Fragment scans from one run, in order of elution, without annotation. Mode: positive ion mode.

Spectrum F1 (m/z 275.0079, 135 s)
mz,intensity
163.017,100
83.083,74
257.140,43
258.092,39
177.024,32
179.098,15
215.015,14
112.986,13
193.064,13
243.241,10

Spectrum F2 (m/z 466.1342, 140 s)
mz,intensity
114.066,100
227.068,55
127.015,18
197.057,9
353.076,8

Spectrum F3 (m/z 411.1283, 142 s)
mz,intensity
368.228,100
227.068,72
184.073,31
127.015,23
104.107,11
353.078,7
95.944,7
133.085,7
147.878,6
188.890,6

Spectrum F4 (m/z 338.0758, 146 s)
mz,intensity
321.183,100
320.325,20
303.331,18
227.155,5
295.123,5
212.058,4

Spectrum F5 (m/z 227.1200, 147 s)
mz,intensity
127.015,100
114.066,71
167.054,12

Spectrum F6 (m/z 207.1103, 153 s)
mz,intensity
165.184,100
189.127,53
164.054,36
173.997,24
124.887,16
188.113,16
116.112,16
127.165,16
135.920,9
138.973,8

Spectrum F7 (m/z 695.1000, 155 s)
mz,intensity
343.032,100
375.057,66
493.112,19
128.954,10
254.092,7
276.329,6
404.022,6
313.169,6
265.879,6
99.872,5

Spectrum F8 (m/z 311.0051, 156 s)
mz,intensity
229.050,100
236.143,93
311.010,81
251.128,50
181.019,36
279.146,36
293.237,35
253.182,32
198.026,21
222.907,20

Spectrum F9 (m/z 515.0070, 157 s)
mz,intensity
186.995,100
268.998,48
104.992,34

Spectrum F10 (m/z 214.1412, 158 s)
mz,intensity
150.187,100
151.171,88
113.081,52
186.126,41
172.074,27
178.203,12
197.047,9
123.136,8
171.119,7
102.082,6

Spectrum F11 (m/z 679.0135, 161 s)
mz,intensity
268.998,100
186.995,47
104.992,11

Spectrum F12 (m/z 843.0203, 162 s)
mz,intensity
678.930,100
760.822,41
514.876,32
678.305,11
596.865,10

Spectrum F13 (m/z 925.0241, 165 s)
mz,intensity
760.859,100
842.859,90
596.867,14
678.889,13
514.887,6

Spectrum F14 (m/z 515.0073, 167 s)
mz,intensity
186.995,100
268.998,47
104.992,34

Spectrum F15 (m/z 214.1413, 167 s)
mz,intensity
151.113,100
150.095,55
171.084,45
126.063,20
177.099,11
114.097,10
124.069,9
140.886,8
197.172,7

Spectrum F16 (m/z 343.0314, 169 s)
mz,intensity
255.182,100
211.016,70
197.098,61
268.222,57
261.258,41
227.157,32
324.172,28
282.349,25
295.312,18
198.128,17

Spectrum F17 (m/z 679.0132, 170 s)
mz,intensity
268.998,100
186.995,49
104.992,13
350.918,9
268.917,6

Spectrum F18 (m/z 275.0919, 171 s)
mz,intensity
125.057,100
143.068,28
173.024,27
275.092,14
128.954,11

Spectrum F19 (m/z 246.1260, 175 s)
mz,intensity
214.073,100
229.204,87
246.126,59
186.190,57
186.981,49
190.129,42
164.927,38
211.165,34
218.163,27
85.086,22

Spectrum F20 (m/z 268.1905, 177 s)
mz,intensity
250.110,100
116.065,60
251.228,44
187.005,38
133.996,27
183.054,26
191.144,25
218.246,21
193.125,15
221.273,14

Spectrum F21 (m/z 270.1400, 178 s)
mz,intensity
227.129,100
253.054,25
103.003,16
119.968,16
209.024,14
252.137,13
138.926,12
210.175,10
237.978,8
174.085,6

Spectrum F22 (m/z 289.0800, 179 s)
mz,intensity
158.954,100
112.910,61
146.952,28
177.017,20

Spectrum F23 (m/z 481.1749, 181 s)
mz,intensity
425.112,100
245.094,56
181.026,35
481.175,22
189.031,22
369.050,12

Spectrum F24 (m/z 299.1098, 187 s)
mz,intensity
281.215,100
239.236,58
211.043,42
267.164,40
282.198,34
271.201,30
257.291,29
253.231,26
263.235,18
198.935,16

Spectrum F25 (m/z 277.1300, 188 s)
mz,intensity
203.058,100
259.277,34
219.112,24
231.234,14
245.126,11
217.130,11
249.245,9
241.154,9
172.139,9
234.224,8

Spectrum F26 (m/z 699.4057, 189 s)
mz,intensity
499.220,100
599.351,98
284.074,88
298.086,81
485.198,79
216.008,61
581.246,42
402.109,31
567.273,31
201.985,24

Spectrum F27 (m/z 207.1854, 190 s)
mz,intensity
189.236,100
165.134,43
151.030,18
149.043,15
147.095,13
179.093,11
163.108,10
108.971,9
123.128,7
161.034,6

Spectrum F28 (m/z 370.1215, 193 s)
mz,intensity
322.111,100
338.062,36
294.065,14
155.979,7
323.064,4

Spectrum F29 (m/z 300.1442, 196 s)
mz,intensity
240.116,100
283.045,16
182.082,8
255.168,8
269.088,7
245.057,6
241.113,6
284.171,5
164.830,4

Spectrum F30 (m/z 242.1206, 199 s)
mz,intensity
193.081,100
224.205,96
225.125,46
210.130,41
200.071,27
167.170,24
182.141,14
223.281,14
150.061,14
201.150,13

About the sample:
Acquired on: LTQ Velos ETD
This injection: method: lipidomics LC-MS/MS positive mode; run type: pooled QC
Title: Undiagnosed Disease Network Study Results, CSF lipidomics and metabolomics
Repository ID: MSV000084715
